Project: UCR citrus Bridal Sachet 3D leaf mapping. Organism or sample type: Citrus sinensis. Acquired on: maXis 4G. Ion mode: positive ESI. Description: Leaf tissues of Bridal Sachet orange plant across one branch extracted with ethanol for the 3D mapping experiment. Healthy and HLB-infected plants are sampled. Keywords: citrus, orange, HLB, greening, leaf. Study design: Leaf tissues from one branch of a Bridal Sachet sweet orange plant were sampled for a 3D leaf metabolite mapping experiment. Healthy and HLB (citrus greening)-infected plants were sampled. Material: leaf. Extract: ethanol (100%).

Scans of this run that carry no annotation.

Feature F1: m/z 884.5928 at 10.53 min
strong (>30%): 133.085 884.596
medium (5-30%): 121.064 233.190 253.186 277.209 278.218 657.507 867.574 868.579

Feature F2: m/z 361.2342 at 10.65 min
strong (>30%): 361.235
medium (5-30%): 290.147

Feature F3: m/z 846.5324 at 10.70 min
strong (>30%): 846.525
medium (5-30%): 171.045 253.138 375.198 523.273 687.146 774.435 807.989 842.566 843.563

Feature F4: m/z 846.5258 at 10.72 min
strong (>30%): 846.526
medium (5-30%): 227.131 232.090 233.193 331.165 595.326 807.992 842.571
weak (<5%): 237.127 315.182

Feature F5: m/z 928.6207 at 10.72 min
strong (>30%): 928.624
medium (5-30%): 99.080 133.096 177.121 213.170 233.192 277.208 324.963 559.616 911.588

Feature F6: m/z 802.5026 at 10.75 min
strong (>30%): 802.501
medium (5-30%): 798.546 799.553
weak (<5%): 199.094 257.131 271.155 479.259 551.287 729.404 781.525

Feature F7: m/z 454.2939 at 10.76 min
strong (>30%): 89.060 144.078 178.117 248.149 254.147 389.215 407.201 435.346 445.277 451.306

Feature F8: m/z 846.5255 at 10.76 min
strong (>30%): 846.529
medium (5-30%): 147.085 177.112 215.086 230.968 243.121 331.171 507.274 842.566 843.577

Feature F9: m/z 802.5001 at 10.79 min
strong (>30%): 802.504
medium (5-30%): 199.094 798.564 799.550
weak (<5%): 272.157 314.275 391.185 463.257 479.243 743.404

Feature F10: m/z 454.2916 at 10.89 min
strong (>30%): 89.060 121.069 144.079 211.124 221.129 326.696 437.231 451.292
medium (5-30%): 96.058 160.117

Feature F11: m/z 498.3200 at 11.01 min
strong (>30%): 495.318
medium (5-30%): 89.060 133.084 177.108 188.093 233.196 277.222 342.195 486.819 496.325

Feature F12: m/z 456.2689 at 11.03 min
strong (>30%): 456.269
medium (5-30%): 210.120 217.119 217.167 282.178 389.847 408.207 444.852 445.265 454.292

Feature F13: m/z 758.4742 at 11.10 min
strong (>30%): 758.475
medium (5-30%): 202.081 754.522
weak (<5%): 199.095 215.081 243.124 479.248 737.494 754.563 755.523

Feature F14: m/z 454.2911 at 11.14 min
strong (>30%): 188.103 225.041 443.297 450.294 451.296 452.292
medium (5-30%): 305.185 320.183 416.234 445.284

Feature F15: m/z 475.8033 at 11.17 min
strong (>30%): 89.060 133.085 199.127 210.117 363.176 386.753 409.253 424.293 459.278 464.809

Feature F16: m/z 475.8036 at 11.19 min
strong (>30%): 89.060 166.094 177.111 320.180 348.226 370.226 408.748 411.725 459.284 468.295

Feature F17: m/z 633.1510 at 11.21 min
strong (>30%): 373.098 633.149
medium (5-30%): 223.063 225.040 226.042 286.013 299.062 357.066 371.103 372.100

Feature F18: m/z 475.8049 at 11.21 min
strong (>30%): 89.059 121.064 133.085 177.112 233.188 347.175 408.753 411.225 456.814 473.834

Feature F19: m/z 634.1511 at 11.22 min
strong (>30%): 634.151
medium (5-30%): 225.039 227.042 300.056 301.062 357.069 372.100 373.093 374.102 375.096

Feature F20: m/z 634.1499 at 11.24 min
strong (>30%): 634.152
medium (5-30%): 225.063 285.010 286.997 300.058 301.064 356.064 372.096 373.099 374.100

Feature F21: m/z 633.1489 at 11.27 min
strong (>30%): 355.068 373.098 633.145
medium (5-30%): 224.063 226.046 268.982 299.085 301.057 356.061 358.064

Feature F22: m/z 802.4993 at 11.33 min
strong (>30%): 802.503
medium (5-30%): 798.547 799.549
weak (<5%): 215.081 234.187 271.149 288.151 463.255 551.305 799.587

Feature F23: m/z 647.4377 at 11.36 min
strong (>30%): 89.058 121.069 165.087 175.092 233.190 234.194 277.210 603.381 647.447
medium (5-30%): 309.182

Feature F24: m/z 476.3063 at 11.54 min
strong (>30%): 89.060 121.067 299.066 306.131 361.183 411.224 411.731 459.273 467.291 473.317

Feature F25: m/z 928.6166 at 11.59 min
strong (>30%): 757.469 928.613
medium (5-30%): 133.085 147.080 149.098 181.160 278.236 311.308 801.504 924.016

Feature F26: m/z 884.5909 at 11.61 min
strong (>30%): 884.591
medium (5-30%): 89.059 133.085 147.081 177.111 233.192 277.214 713.442 867.572 868.571

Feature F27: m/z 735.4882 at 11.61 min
strong (>30%): 89.058 90.063 121.062 133.088 265.166 277.221 392.784 669.429 670.421 735.498

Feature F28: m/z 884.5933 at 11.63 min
strong (>30%): 884.597
medium (5-30%): 89.059 133.084 165.089 177.103 233.195 277.226 713.448 867.575 868.566

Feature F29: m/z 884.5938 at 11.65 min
strong (>30%): 884.597
medium (5-30%): 89.063 121.065 133.084 233.188 247.202 277.221 713.441 715.443 867.553

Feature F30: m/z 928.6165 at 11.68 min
strong (>30%): 757.475 928.621
medium (5-30%): 89.057 133.083 233.186 277.214 478.782 741.840 758.497 924.043

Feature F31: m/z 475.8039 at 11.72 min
strong (>30%): 89.060 113.128 121.063 155.100 165.089 276.157 277.073 411.231 411.726 474.177

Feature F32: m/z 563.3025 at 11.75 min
strong (>30%): 563.302
medium (5-30%): 133.083 419.223 434.252 447.223 461.232 535.299 560.385 561.380
weak (<5%): 435.252

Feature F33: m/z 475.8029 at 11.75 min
strong (>30%): 133.084 177.111 188.102 210.113 277.218 411.225 459.287 464.814 467.295 467.790

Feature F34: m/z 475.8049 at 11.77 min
strong (>30%): 121.062 133.086 165.091 221.141 233.190 254.141 411.226 459.283 467.792 473.334

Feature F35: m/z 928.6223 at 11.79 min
strong (>30%): 757.470 928.628
medium (5-30%): 121.063 133.086 277.218 669.454 758.480 911.618 926.653 926.693

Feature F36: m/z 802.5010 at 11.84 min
strong (>30%): 802.500
medium (5-30%): 287.151 463.252 798.545
weak (<5%): 87.043 137.058 171.061 234.193 523.277 798.624

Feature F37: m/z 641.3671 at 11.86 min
strong (>30%): 639.366 641.372
medium (5-30%): 89.060 277.066 318.294 585.175 631.434 639.468
weak (<5%): 218.074 356.827

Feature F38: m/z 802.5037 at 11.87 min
strong (>30%): 802.499
medium (5-30%): 798.546 799.533
weak (<5%): 185.077 234.188 287.146 729.405 730.404 781.539 800.528

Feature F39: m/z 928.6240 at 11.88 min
strong (>30%): 757.473 928.627
medium (5-30%): 89.056 217.112 233.186 278.220 286.810 713.455 758.462 924.009

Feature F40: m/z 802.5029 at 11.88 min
strong (>30%): 802.503
medium (5-30%): 155.072 287.145 798.542
weak (<5%): 375.203 391.197 419.240 551.301 729.409 800.545

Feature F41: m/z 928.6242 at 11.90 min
strong (>30%): 928.623
medium (5-30%): 133.088 177.113 209.959 233.188 277.211 415.260 757.428 757.479 911.610

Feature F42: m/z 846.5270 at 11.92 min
strong (>30%): 846.528
medium (5-30%): 155.068 773.420 807.990 842.571 843.570 844.584
weak (<5%): 331.171 471.951 596.330

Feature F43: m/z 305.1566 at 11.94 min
strong (>30%): 305.157
medium (5-30%): 90.969 113.061 134.967 165.119 170.096 212.235 288.122
weak (<5%): 80.949 303.156

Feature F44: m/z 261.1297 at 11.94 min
strong (>30%): 261.130
medium (5-30%): 148.962

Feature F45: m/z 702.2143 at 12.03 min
strong (>30%): 223.062 225.040 285.010 299.060 301.058 355.068 359.024 371.102 445.119 446.116

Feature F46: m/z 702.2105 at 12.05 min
strong (>30%): 89.058 133.087 223.061 225.038 285.009 299.063 355.069 359.030 371.100 429.085

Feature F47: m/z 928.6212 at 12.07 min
strong (>30%): 233.192 928.618
medium (5-30%): 87.044 119.092 133.084 147.077 757.462 758.470 911.586 924.014

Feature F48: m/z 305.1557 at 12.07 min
strong (>30%): 305.155
medium (5-30%): 80.946 113.054 162.909
weak (<5%): 262.962 300.878 303.147

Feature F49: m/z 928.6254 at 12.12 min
strong (>30%): 928.624
medium (5-30%): 89.059 150.064 177.170 277.216 321.250 500.277 757.485 758.485 759.468

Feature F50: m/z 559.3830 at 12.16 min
strong (>30%): 89.060 133.085 177.121 221.135 277.215 321.240 447.254 496.808 559.390
medium (5-30%): 233.192

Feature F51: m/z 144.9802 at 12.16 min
strong (>30%): 121.966 144.982
medium (5-30%): 90.935 103.961 131.963
weak (<5%): 123.963

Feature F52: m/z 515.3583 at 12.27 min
strong (>30%): 89.059 121.062 133.086 233.190 452.766 508.843
medium (5-30%): 147.078 253.149 359.188 403.226

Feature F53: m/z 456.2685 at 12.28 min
strong (>30%): 456.264
medium (5-30%): 89.067 144.073 166.088 188.105 210.116 389.213 445.271 451.228 453.792

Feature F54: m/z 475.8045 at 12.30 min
strong (>30%): 89.059 133.086 177.107 210.116 233.189 459.279 467.292
medium (5-30%): 232.127 411.230 464.805

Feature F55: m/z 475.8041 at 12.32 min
strong (>30%): 89.058 277.214 411.235 459.285 464.815 465.307 467.290 467.795 475.800
medium (5-30%): 304.195

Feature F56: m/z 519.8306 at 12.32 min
strong (>30%): 133.083 177.107 210.123 277.215 437.231 455.234 503.301 508.835 511.324 519.831

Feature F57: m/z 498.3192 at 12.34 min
strong (>30%): 495.321
medium (5-30%): 133.086 144.072 199.125 487.332 496.328 498.315
weak (<5%): 89.057 119.050 177.118

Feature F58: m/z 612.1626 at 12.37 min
strong (>30%): 223.066 225.044 297.084 299.060 355.069 609.359
medium (5-30%): 226.041 300.067 356.067 373.078

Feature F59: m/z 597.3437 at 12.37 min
strong (>30%): 595.340 597.341
medium (5-30%): 223.066 225.043 226.044 297.083 299.062 300.063 355.071 356.069

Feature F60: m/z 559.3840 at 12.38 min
strong (>30%): 89.062 147.081 177.113 209.114 233.188 254.140 278.220 447.254 552.863 557.157

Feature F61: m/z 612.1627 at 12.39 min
strong (>30%): 223.065 225.042 297.079 299.060 355.072 609.359
medium (5-30%): 283.030 300.066 357.069 373.084

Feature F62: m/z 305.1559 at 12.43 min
strong (>30%): 305.157
medium (5-30%): 303.138
weak (<5%): 91.041 113.058 200.107 218.106

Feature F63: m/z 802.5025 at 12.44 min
strong (>30%): 802.503
medium (5-30%): 243.121 463.254 798.548 799.555
weak (<5%): 89.060 271.150 287.144 669.406 729.401

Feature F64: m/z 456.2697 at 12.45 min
strong (>30%): 456.269
medium (5-30%): 113.133 121.063 133.081 144.082 291.082 298.164 389.723 445.280 453.791

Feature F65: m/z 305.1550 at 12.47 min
strong (>30%): 305.157
weak (<5%): 80.946 162.994 184.890 207.012 212.216 249.138 260.153 280.958 303.134

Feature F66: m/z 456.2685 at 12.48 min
strong (>30%): 389.214 456.269
medium (5-30%): 87.042 90.060 188.096 232.126 254.140 282.184 342.201 454.305

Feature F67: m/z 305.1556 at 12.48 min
strong (>30%): 305.157
medium (5-30%): 303.141
weak (<5%): 113.058 149.027 262.836 302.715

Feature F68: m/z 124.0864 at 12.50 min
strong (>30%): 124.086
medium (5-30%): 123.091 123.962 124.060

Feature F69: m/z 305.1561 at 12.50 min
strong (>30%): 305.156
medium (5-30%): 82.945 129.104 212.233 239.890 256.889 263.973 303.137

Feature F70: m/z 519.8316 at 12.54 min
strong (>30%): 89.059 133.082 177.109 221.139 233.189 277.217 455.254 508.833 509.331 517.351

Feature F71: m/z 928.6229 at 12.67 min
strong (>30%): 757.469 928.616
medium (5-30%): 133.084 209.114 233.189 277.217 481.892 625.394 758.476 926.683

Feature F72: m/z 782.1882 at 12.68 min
strong (>30%): 299.062 373.097 782.188
medium (5-30%): 223.065 301.059 355.070 357.066 361.024 371.100 372.103

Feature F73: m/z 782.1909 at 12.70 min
strong (>30%): 299.061 356.067 371.102 372.100 373.099 782.187
medium (5-30%): 225.044 301.060 357.064 447.115

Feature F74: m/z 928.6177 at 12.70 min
strong (>30%): 757.474 758.476 928.620
medium (5-30%): 89.058 133.086 233.190 277.211 625.399 757.421 911.612

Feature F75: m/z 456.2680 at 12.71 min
strong (>30%): 456.272
medium (5-30%): 113.130 180.869 188.103 210.118 277.215 288.175 389.222 407.222 453.810

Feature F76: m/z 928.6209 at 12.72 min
strong (>30%): 233.187 757.473 758.474 928.619
medium (5-30%): 177.110 277.217 758.415 759.471 911.605 923.992

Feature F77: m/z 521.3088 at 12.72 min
strong (>30%): 521.304
medium (5-30%): 89.061 133.087 166.095 177.112 190.903 276.155 282.183 504.311 511.321

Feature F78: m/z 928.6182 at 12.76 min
strong (>30%): 757.469 928.627
medium (5-30%): 87.043 133.086 209.117 233.188 713.444 758.472 759.484 911.613

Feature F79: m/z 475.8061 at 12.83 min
strong (>30%): 89.060 133.082 165.093 177.108 277.217 411.724 459.277 460.278 464.816 475.801

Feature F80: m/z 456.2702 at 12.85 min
strong (>30%): 456.271
medium (5-30%): 103.044 188.095 210.115 266.149 271.149 283.172 321.250 388.197 389.217

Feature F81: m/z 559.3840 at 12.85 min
strong (>30%): 89.060 133.085 175.102 177.105 180.969 221.137 254.146 277.215 447.260 515.360

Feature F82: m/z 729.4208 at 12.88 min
strong (>30%): 729.424
medium (5-30%): 283.271 669.421 727.432
weak (<5%): 349.176 654.394 670.435 725.813 727.380 727.500

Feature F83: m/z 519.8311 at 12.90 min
strong (>30%): 121.064 133.086 190.899 277.201 282.179 503.310 508.843 509.349 517.352
medium (5-30%): 455.755

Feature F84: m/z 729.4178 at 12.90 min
strong (>30%): 729.424
medium (5-30%): 669.402 726.502 727.379 727.409
weak (<5%): 123.124 398.975 546.633 569.323 726.446

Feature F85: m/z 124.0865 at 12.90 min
strong (>30%): 124.086
weak (<5%): 83.059

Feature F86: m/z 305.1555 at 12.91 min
strong (>30%): 305.156
medium (5-30%): 303.141
weak (<5%): 131.096 162.902 260.117 302.148

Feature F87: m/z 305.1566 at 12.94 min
strong (>30%): 305.156
medium (5-30%): 303.145
weak (<5%): 91.055 138.074 212.205 253.896

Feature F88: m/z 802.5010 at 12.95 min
strong (>30%): 802.502
medium (5-30%): 798.548
weak (<5%): 127.037 215.090 234.195 271.148 463.273 567.312 669.419 799.557

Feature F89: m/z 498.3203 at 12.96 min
strong (>30%): 495.320
medium (5-30%): 89.059 254.145 284.812 496.320
weak (<5%): 133.082 233.191 486.823 487.322 495.815

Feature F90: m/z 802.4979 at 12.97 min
strong (>30%): 802.500
medium (5-30%): 798.542 799.550
weak (<5%): 171.061 233.190 246.114 271.146 287.142 567.299 669.420

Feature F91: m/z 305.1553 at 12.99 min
strong (>30%): 305.154
medium (5-30%): 231.083 303.133
weak (<5%): 80.943 188.910 204.063 212.245 233.077 262.826 269.870

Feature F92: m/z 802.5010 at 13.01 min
strong (>30%): 802.499
medium (5-30%): 303.137 463.246 523.264 798.547 799.550
weak (<5%): 375.198 480.248 567.303 669.410

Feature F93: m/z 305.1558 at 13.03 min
strong (>30%): 305.156
weak (<5%): 91.055 164.898 168.043 225.039 303.137 303.370

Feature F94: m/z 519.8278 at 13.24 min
strong (>30%): 89.056 121.064 133.084 177.114 178.120 190.904 277.213 508.833 517.343 519.831

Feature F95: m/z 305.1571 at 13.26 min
strong (>30%): 305.156
weak (<5%): 80.957 111.117 184.083 303.108 303.135

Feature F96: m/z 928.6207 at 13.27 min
strong (>30%): 757.470 758.471 928.624
medium (5-30%): 133.085 147.078 233.191 625.397 713.443 911.598 926.690

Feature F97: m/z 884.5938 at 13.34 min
strong (>30%): 713.441 884.592
medium (5-30%): 89.059 233.192 234.191 271.152 277.216 625.396 714.440 714.488

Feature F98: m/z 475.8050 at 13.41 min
strong (>30%): 89.059 121.064 188.104 233.190 408.759 459.278 464.810 467.287
medium (5-30%): 411.729 475.808

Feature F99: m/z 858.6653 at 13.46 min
strong (>30%): 283.263 858.664
medium (5-30%): 177.128 233.191 283.229 284.265
weak (<5%): 121.063 147.077 277.218 755.471

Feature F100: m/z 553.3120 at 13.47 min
strong (>30%): 551.317 553.318
medium (5-30%): 177.113 550.631 551.636
weak (<5%): 135.117 174.023 175.949 340.783 547.318
